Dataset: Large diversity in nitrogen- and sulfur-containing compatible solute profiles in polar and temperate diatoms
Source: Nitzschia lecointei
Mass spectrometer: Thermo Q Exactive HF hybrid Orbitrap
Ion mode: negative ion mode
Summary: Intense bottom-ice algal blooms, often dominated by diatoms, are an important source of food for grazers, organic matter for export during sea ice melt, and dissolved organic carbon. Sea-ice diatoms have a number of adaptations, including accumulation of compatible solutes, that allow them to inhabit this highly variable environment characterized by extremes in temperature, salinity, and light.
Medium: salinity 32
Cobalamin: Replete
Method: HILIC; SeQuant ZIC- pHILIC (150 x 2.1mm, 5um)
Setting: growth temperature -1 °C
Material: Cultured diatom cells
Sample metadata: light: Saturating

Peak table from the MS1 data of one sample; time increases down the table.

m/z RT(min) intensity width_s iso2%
61.004 5.05 2.8e5 11 -
214.080 5.05 2.4e5 11 -
61.010 5.05 1.7e5 45 -
145.051 5.06 6.9e5 5 -
120.056 5.06 5.5e5 6 -
92.024 5.06 5.0e5 6 -
130.040 5.06 4.9e5 12 -
123.055 5.06 4.4e5 7 -
121.051 5.06 4.3e5 5 -
111.055 5.06 4.2e5 13 -
81.045 5.06 4.1e5 8 -
68.013 5.06 4.0e5 7 -
105.045 5.06 3.9e5 7 -
133.051 5.06 3.5e5 7 -
134.035 5.06 3.3e5 9 -
171.067 5.06 3.0e5 8 -
65.997 5.06 2.9e5 8 -
136.051 5.06 2.9e5 8 -
124.051 5.06 2.7e5 7 -
186.078 5.06 2.7e5 4 -
138.066 5.06 2.7e5 7 -
122.035 5.06 2.6e5 7 -
150.066 5.06 2.6e5 14 -
148.051 5.06 2.5e5 28 -
159.067 5.06 2.3e5 14 -
99.019 5.06 1.8e5 10 -
162.067 5.06 1.8e5 11 -
188.092 5.06 1.2e5 8 -
97.040 5.06 1.0e5 6 -
60.980 5.08 3.2e5 35 -
112.998 5.08 1.5e5 42 -
90.970 5.08 1.1e5 13 -
60.967 5.10 5.0e5 4 -
101.023 5.10 1.1e5 19 -
227.508 5.13 1.9e5 30 -
91.029 5.16 7.2e5 4 -
65.013 5.16 5.1e5 5 -
123.055 5.16 3.4e5 6 -
157.051 5.16 2.7e5 12 -
163.062 5.16 2.6e5 20 -
88.003 5.17 1.6e5 21 -
88.039 5.17 1.1e5 9 -
114.935 5.19 5.1e5 17 -
172.957 5.19 2.1e5 107 -
215.092 5.20 1.3e5 11 -
238.128 5.23 9.8e4 7 -
114.019 5.23 8.7e4 5 -
61.115 5.25 6.9e5 18 -
60.983 5.25 6.9e5 4 -
60.869 5.25 6.7e5 13 -
60.973 5.25 1.4e5 5 -
99.925 5.25 9.6e4 7 -
261.097 5.28 2.4e5 25 -
227.202 5.30 1.3e5 10 -
61.115 5.31 6.9e5 13 -
213.074 5.31 2.2e5 17 -
146.024 5.33 1.1e5 11 -
61.017 5.34 4.0e5 12 -
114.935 5.37 4.4e5 14 -
125.023 5.37 6.9e4 6 -
60.983 5.39 7.1e5 8 -
154.087 5.39 1.7e5 235 -
61.027 5.42 3.2e5 15 -
138.066 5.42 1.4e5 7 -
82.029 5.44 4.3e5 4 -
92.024 5.44 3.8e5 4 -
68.013 5.44 3.2e5 11 -
105.045 5.44 3.1e5 8 -
111.055 5.44 2.4e5 5 -
65.997 5.44 2.4e5 9 -
122.035 5.44 2.1e5 7 -
171.067 5.44 1.9e5 6 -
139.032 5.44 1.8e5 22 -
95.024 5.44 1.7e5 7 -
124.051 5.44 1.5e5 7 -
107.024 5.44 1.4e5 8 -
100.039 5.44 9.4e4 9 -
61.002 5.45 5.1e5 10 -
90.970 5.45 1.1e5 14 -
128.034 5.45 8.9e4 9 -
74.993 5.47 1.6e5 59 -
115.003 5.47 1.2e5 14 -
214.081 5.48 2.1e5 31 -
227.202 5.51 1.3e5 35 -
167.057 5.51 1.1e5 6 -
61.115 5.53 6.2e5 8 -
88.039 5.54 1.1e5 14 -
283.637 5.54 7.8e4 7 -
227.511 5.56 1.7e5 29 -
61.010 5.57 1.6e5 5 -
188.939 5.57 9.3e4 5 -
68.013 5.60 6.7e5 5 -
92.024 5.60 6.3e5 4 -
120.056 5.60 5.0e5 4 -
82.029 5.60 4.8e5 5 -
136.051 5.60 4.5e5 3 -
81.045 5.60 4.4e5 4 -
105.045 5.60 3.9e5 4 -
134.035 5.60 3.9e5 4 -
130.040 5.60 3.9e5 3 -
123.055 5.60 3.5e5 5 -
163.062 5.60 3.4e5 6 -
121.051 5.60 3.4e5 8 -
118.040 5.60 3.0e5 5 -
157.051 5.60 2.8e5 5 -
133.051 5.60 2.7e5 11 -
148.051 5.60 2.7e5 4 -
124.051 5.60 2.7e5 3 -
150.066 5.60 2.2e5 15 -
74.024 5.60 1.4e5 8 -
239.140 5.62 1.2e5 11 -
60.947 5.64 2.6e5 15 -
256.237 5.65 2.8e5 88 -
61.115 5.68 5.1e5 6 -
61.017 5.68 5.0e5 7 -
61.027 5.70 2.8e5 17 -
311.169 5.70 2.0e5 137 -
87.008 5.70 9.3e4 6 -
235.121 5.71 8.1e4 9 -
91.039 5.73 1.9e5 21 -
101.060 5.73 1.5e5 46 -
114.935 5.74 4.5e5 15 -
146.024 5.74 1.2e5 19 -
129.055 5.74 1.0e5 4 -
123.901 5.74 5.9e4 8 -
60.957 5.76 3.4e5 98 -
61.004 5.76 2.1e5 16 -
132.056 5.77 5.3e5 4 -
120.056 5.77 4.4e5 6 -
130.040 5.77 3.4e5 7 -
118.040 5.77 2.8e5 6 -
121.051 5.77 2.5e5 6 -
171.067 5.77 2.0e5 8 -
215.092 5.77 8.1e4 7 -
92.024 5.79 6.4e5 5 -
145.051 5.79 5.0e5 5 -
105.045 5.79 3.6e5 6 -
136.051 5.79 3.4e5 3 -
163.062 5.79 3.3e5 4 -
131.035 5.79 2.7e5 7 -
148.051 5.79 2.4e5 9 -
110.035 5.79 2.2e5 7 -
150.066 5.79 2.1e5 6 -
96.008 5.79 1.7e5 17 -
277.145 5.79 1.3e5 7 -
167.057 5.79 1.1e5 5 -
121.028 5.82 1.5e5 19 -
60.870 5.84 4.9e5 5 -
60.979 5.84 1.9e5 31 -
88.003 5.87 1.4e5 36 -
164.071 5.88 5.5e5 33 -
227.510 5.88 1.7e5 7 -
206.163 5.90 1.2e5 15 -
73.028 5.93 1.8e5 28 -
60.869 5.94 5.9e5 6 -
136.051 5.94 2.3e5 19 -
210.059 5.96 2.3e5 34 -
219.175 5.96 8.7e4 12 -
283.638 5.96 8.2e4 7 -
60.947 5.98 3.6e5 7 -
61.036 5.98 2.9e5 24 -
64.000 5.98 1.5e5 4 -
114.019 5.99 1.4e5 20 -
129.091 5.99 9.2e4 6 -
172.121 5.99 9.1e4 18 -
122.967 6.01 8.3e4 7 -
61.115 6.02 6.4e5 8 -
65.997 6.02 1.8e5 7 -
227.509 6.04 1.6e5 10 -
61.027 6.05 2.8e5 13 -
199.170 6.05 1.8e5 64 -
167.057 6.05 8.4e4 7 -
111.019 6.07 2.4e5 21 -
111.055 6.07 1.6e5 13 -
121.029 6.07 1.3e5 35 -
96.008 6.08 1.1e5 15 -
120.056 6.11 5.1e5 7 -
130.040 6.11 4.9e5 8 -
121.051 6.11 4.3e5 6 -
105.045 6.11 3.8e5 7 -
171.067 6.11 3.6e5 6 -
159.067 6.11 2.8e5 7 -
133.051 6.11 2.7e5 8 -
131.035 6.11 2.6e5 13 -
147.067 6.11 2.5e5 6 -
157.051 6.11 2.4e5 19 -
150.066 6.11 2.3e5 30 -
186.078 6.11 2.1e5 11 -
227.505 6.11 2.0e5 33 -
173.083 6.11 1.6e5 14 -
122.035 6.11 1.3e5 10 -
132.056 6.13 7.2e5 6 -
109.040 6.13 6.9e5 7 -
99.019 6.13 1.7e5 18 -
82.040 6.15 5.3e5 7 -
61.008 6.15 2.0e5 29 -
124.051 6.15 1.9e5 21 -
107.024 6.15 1.9e5 12 -
227.202 6.15 1.6e5 27 -
138.066 6.15 1.5e5 32 -
101.023 6.15 1.3e5 19 -
65.013 6.18 4.4e5 12 -
126.997 6.19 6.9e5 43 -
61.114 6.19 3.8e5 6 -
114.935 6.21 5.6e5 13 -
95.979 6.21 3.7e5 251 -
60.979 6.22 2.0e5 6 -
61.115 6.24 6.5e5 11 -
124.990 6.24 1.7e5 42 -
206.163 6.24 1.5e5 16 -
148.051 6.25 2.3e5 29 -
65.997 6.25 2.2e5 14 -
102.055 6.25 1.7e5 85 -
95.024 6.25 1.4e5 25 -
112.998 6.25 1.2e5 26 -
146.024 6.25 1.1e5 7 -
171.067 6.28 2.6e5 8 -
162.067 6.28 1.5e5 12 -
147.067 6.28 1.4e5 7 -
144.056 6.28 1.3e5 7 -
189.078 6.28 8.3e4 8 -
60.967 6.30 6.7e5 12 -
60.869 6.30 5.5e5 7 -
114.935 6.30 4.7e5 16 -
60.980 6.30 4.6e5 7 -
61.003 6.30 3.3e5 10 -
137.940 6.30 3.0e5 140 -
73.028 6.30 1.5e5 22 -
61.010 6.32 1.8e5 20 -
60.974 6.32 1.5e5 19 -
118.040 6.33 1.9e5 9 -
238.128 6.33 7.9e4 8 -
145.051 6.35 3.2e5 6 -
239.140 6.36 1.1e5 39 -
65.013 6.38 3.6e5 7 -
152.986 6.38 1.3e5 36 -
90.970 6.39 1.2e5 9 -
61.027 6.41 2.9e5 14 -
96.008 6.41 1.2e5 7 -
227.508 6.44 1.7e5 24 -
60.869 6.46 4.4e5 6 -
61.027 6.47 3.0e5 11 -
60.957 6.50 3.1e5 11 -
130.040 6.50 2.7e5 6 -
167.057 6.50 1.2e5 6 -
154.947 6.50 1.2e5 7 -
494.166 6.52 1.4e5 4 -
297.153 6.55 6.6e4 6 -
60.869 6.56 6.0e5 5 -
124.051 6.56 1.1e5 15 -
135.944 6.58 7.1e5 205 -
114.935 6.58 4.2e5 16 -
60.982 6.59 5.8e5 11 -
160.061 6.59 5.2e5 31 -
100.985 6.59 1.5e5 134 -
164.035 6.59 1.3e5 30 -
60.869 6.61 6.8e5 6 -
121.051 6.62 3.7e5 9 -
134.035 6.62 3.2e5 6 -
157.051 6.62 3.1e5 6 -
133.051 6.62 2.6e5 7 -
96.976 6.62 2.5e5 129 -
171.067 6.62 2.5e5 9 -
159.067 6.62 2.2e5 14 -
65.997 6.62 1.9e5 14 -
254.882 6.62 1.7e5 9 -
165.894 6.62 1.6e5 7 -
147.067 6.62 1.6e5 11 -
122.035 6.62 1.6e5 7 -
99.019 6.62 1.4e5 12 -
163.896 6.62 1.1e5 6 -
60.967 6.64 6.2e5 5 -
61.004 6.64 2.4e5 15 -
146.024 6.67 1.2e5 26 -
148.952 6.67 7.4e4 10 -
61.036 6.69 2.4e5 9 -
60.947 6.69 2.3e5 8 -
135.030 6.72 2.0e5 24 -
90.970 6.72 8.3e4 5 -
101.023 6.73 1.3e5 34 -
307.678 6.76 1.3e5 19 -
60.979 6.80 2.0e5 10 -
121.028 6.80 1.3e5 13 -
60.967 6.81 6.6e5 7 -
61.017 6.81 4.2e5 8 -
74.993 6.81 1.6e5 50 -
306.679 6.81 1.3e5 12 -
220.894 6.81 1.3e5 10 -
206.163 6.81 1.1e5 20 -
455.870 6.84 1.8e5 36 -
471.864 6.84 1.3e5 20 -
459.866 6.86 1.4e5 40 -
65.997 6.87 1.9e5 9 -
60.869 6.89 6.5e5 26 -
169.849 6.89 2.6e5 57 -
220.767 6.89 1.5e5 6 -
193.071 6.89 1.5e5 19 -
179.844 6.91 2.9e5 54 -
332.883 6.91 1.5e5 35 -
227.504 6.92 1.9e5 22 -
196.028 6.95 2.4e5 22 -
165.019 6.95 1.1e5 17 -
61.027 6.97 2.7e5 22 -
114.019 6.97 1.1e5 12 -
114.935 6.98 3.8e5 13 -
163.062 6.98 1.8e5 50 -
227.507 7.00 1.7e5 13 -
213.074 7.01 1.9e5 7 -
214.080 7.03 2.2e5 26 -
473.862 7.03 1.9e5 45 -
150.066 7.03 1.8e5 22 -
264.737 7.05 5.9e5 31 -
160.842 7.06 6.8e5 44 -
262.739 7.08 5.3e5 29 -
307.678 7.08 1.5e5 30 -
92.049 7.08 1.5e5 83 -
82.040 7.09 4.1e5 5 -
92.024 7.09 3.1e5 8 -
266.735 7.09 2.7e5 21 -
227.502 7.09 2.2e5 25 -
252.884 7.09 1.1e5 11 -
60.957 7.11 3.0e5 21 -
222.765 7.11 2.6e5 53 -
457.868 7.11 2.0e5 42 -
392.820 7.11 1.5e5 30 -
95.024 7.11 1.1e5 7 -
60.967 7.12 5.7e5 9 -
99.019 7.12 1.0e5 7 -
206.163 7.12 1.0e5 9 -
60.980 7.14 6.9e5 6 -
61.003 7.14 5.4e5 13 -
203.903 7.14 2.1e5 37 -
205.901 7.15 3.3e5 43 -
207.899 7.15 1.8e5 37 -
60.869 7.17 6.1e5 19 -
299.686 7.17 2.7e5 73 -
263.740 7.17 1.4e5 6 -
162.840 7.19 3.5e5 44 -
131.035 7.19 2.8e5 7 -
221.896 7.19 2.6e5 40 -
171.067 7.19 2.5e5 4 -
157.051 7.19 1.8e5 6 -
141.001 7.19 1.6e5 65 -
233.932 7.19 1.4e5 12 -
260.741 7.20 2.3e5 27 -
471.865 7.20 1.6e5 20 -
219.898 7.20 1.5e5 42 -
181.842 7.22 2.7e5 29 -
213.074 7.22 2.5e5 11 -
61.115 7.23 6.9e5 32 -
158.844 7.23 3.6e5 43 -
214.082 7.23 1.8e5 7 -
176.849 7.25 2.0e5 23 -
223.894 7.25 1.8e5 37 -
311.169 7.25 1.2e5 13 -
330.885 7.26 1.7e5 39 -
121.051 7.28 2.6e5 24 -
130.040 7.28 1.9e5 7 -
224.763 7.28 1.8e5 45 -
180.826 7.29 5.7e5 49 -
186.078 7.29 1.8e5 16 -
95.024 7.29 1.6e5 16 -
171.138 7.29 1.4e5 15 -
346.880 7.29 1.2e5 18 -
96.008 7.29 1.2e5 20 -
124.051 7.29 1.2e5 8 -
73.028 7.31 1.4e5 9 -
233.932 7.33 1.0e5 12 -
184.822 7.34 6.2e5 49 -
61.027 7.34 2.7e5 28 -
178.847 7.34 1.4e5 13 -
325.185 7.36 1.0e5 11 -
304.681 7.40 2.7e5 32 -
146.045 7.40 1.7e5 10 -
475.860 7.40 1.5e5 35 -
169.098 7.40 1.0e5 10 -
130.086 7.42 6.1e5 21 -
305.680 7.42 5.3e5 70 -
118.040 7.42 3.5e5 6 -
218.896 7.42 2.6e5 23 -
302.683 7.42 2.5e5 24 -
254.882 7.42 1.7e5 14 -
199.170 7.42 1.4e5 37 -
87.044 7.43 1.7e5 115 -
308.676 7.45 1.1e5 9 -
65.013 7.47 3.5e5 9 -
68.013 7.47 2.8e5 7 -
61.005 7.47 2.4e5 21 -
252.884 7.47 2.0e5 10 -
114.019 7.47 1.7e5 6 -
220.894 7.47 1.0e5 6 -
61.115 7.48 6.8e5 14 -
306.679 7.48 2.2e5 32 -
89.023 7.48 1.5e5 12 -
84.008 7.48 1.4e5 4 -
145.051 7.50 3.8e5 17 -
258.908 7.50 2.1e5 10 -
159.067 7.50 1.7e5 18 -
147.067 7.50 1.3e5 11 -
122.035 7.50 1.2e5 17 -
